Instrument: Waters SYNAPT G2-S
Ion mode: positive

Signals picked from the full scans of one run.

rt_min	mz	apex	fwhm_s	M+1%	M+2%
0.41	669.4893	1.5e4	7	55	15
0.41	685.4337	1.2e4	12	57	16
0.41	713.5152	1.2e4	6	54	-
0.41	299.2938	8.1e3	5	23	-
0.41	757.5414	8.0e3	7	65	16
0.41	801.5677	5.3e3	6	68	-
0.41	537.4104	4.5e3	9	-	-
0.41	773.5155	3.6e3	9	51	-
0.41	597.4187	3.3e3	11	-	-
0.41	845.5948	3.3e3	8	72	-
0.41	551.3263	2.7e3	13	-	-
0.41	621.4163	2.6e3	9	-	-
0.41	643.4588	2.3e3	8	-	-
0.41	351.2022	2.2e3	10	-	-
0.41	489.3376	2.0e3	6	-	-
0.41	95.0854	1.5e3	10	-	-
0.41	540.4592	1.4e3	6	-	-
0.41	461.2703	1.3e3	6	-	-
0.41	723.5179	1.3e3	8	-	-
0.41	247.2416	1.2e3	17	-	-
0.43	663.4516	3.5e4	12	47	17
0.43	607.3891	7.3e3	12	-	-
0.43	575.3737	4.2e3	9	50	-
0.43	379.7025	2.7e3	6	-	-
0.43	609.3946	1.8e3	7	-	-
0.45	371.7161	2.3e3	8	-	-
0.45	495.2639	1.9e3	9	-	-
0.45	392.1554	1.8e3	7	-	-
0.47	701.4073	1.8e4	12	46	19
0.47	647.4572	1.5e3	10	-	-
0.47	552.3300	1.1e3	4	-	-
0.52	196.1552	1.5e3	14	-	-
0.52	128.1186	7.9e2	17	-	-
0.54	193.1440	7.6e2	22	-	-
0.54	208.1565	6.5e2	7	-	-
0.54	209.1898	6.1e2	23	-	-
0.54	307.0959	6.1e2	22	-	-
0.54	110.0830	5.6e2	7	-	-
0.54	168.1130	4.4e2	11	-	-
0.55	181.1449	1.4e3	13	-	-
0.55	817.6669	6.0e2	15	-	-
0.55	637.4806	5.2e2	6	-	-
0.55	154.9894	4.2e2	19	-	-
0.55	213.1601	3.2e2	5	-	-
0.57	653.4549	7.8e2	16	-	-
0.57	135.0914	7.0e2	15	-	-
0.57	156.1493	5.8e2	7	-	-
0.57	83.0609	4.7e2	11	-	-
0.57	174.0788	3.9e2	11	-	-
0.59	121.0761	6.6e2	20	-	-
0.59	683.5966	3.8e2	10	-	-
0.59	218.1540	3.6e2	9	-	-
0.59	221.1163	3.4e2	9	-	-
0.60	206.1399	7.8e2	15	-	-
0.60	183.1601	7.4e2	14	-	-
0.60	179.0920	6.3e2	19	-	-
0.60	221.1389	5.9e2	7	-	-
0.60	225.1832	4.7e2	8	-	-
0.60	429.0881	4.1e2	8	-	-
0.60	538.4908	3.6e2	5	-	-
0.62	201.8865	5.2e2	18	-	-
0.62	705.5032	5.0e2	16	-	-
0.62	207.9854	4.9e2	11	-	-
0.62	249.1826	4.9e2	9	-	-
0.62	231.1353	4.6e2	9	-	-
0.62	88.0141	3.2e2	9	-	-
0.64	119.0888	8.9e2	7	-	-
0.64	81.0447	6.1e2	15	-	-
0.64	279.1576	5.7e2	20	-	-
0.64	137.0915	5.4e2	9	-	-
0.64	549.4869	5.1e2	25	-	-
0.64	124.0505	5.0e2	9	-	-
0.64	180.1483	4.2e2	5	-	-
0.67	244.9169	4.0e2	10	-	-
0.69	113.0708	5.9e2	13	-	-
0.69	495.2444	4.5e2	9	-	-
0.69	326.3775	4.4e2	8	-	-
0.69	565.5176	3.7e2	23	-	-
0.69	164.0807	3.3e2	8	-	-
0.71	575.0995	7.4e2	23	-	-
0.71	148.9967	4.3e2	12	-	-
0.71	415.2712	3.8e2	17	-	-
0.72	195.1597	5.4e2	5	-	-
0.74	175.1481	4.0e2	9	-	-
0.74	264.8991	3.7e2	14	-	-
0.74	884.6635	3.1e2	11	-	-
0.76	335.1299	7.8e2	16	-	-
0.78	405.2607	3.6e2	10	-	-
0.79	271.0932	4.2e2	7	-	-
0.79	457.2908	4.2e2	19	-	-
0.79	831.6760	4.1e2	10	-	-
0.79	120.9533	4.0e2	17	-	-
0.79	458.2736	3.9e2	19	-	-
0.79	96.0559	3.5e2	6	-	-
0.83	184.8850	6.1e2	6	-	-
0.83	110.0829	4.2e2	7	-	-
0.85	490.2130	3.6e2	13	-	-
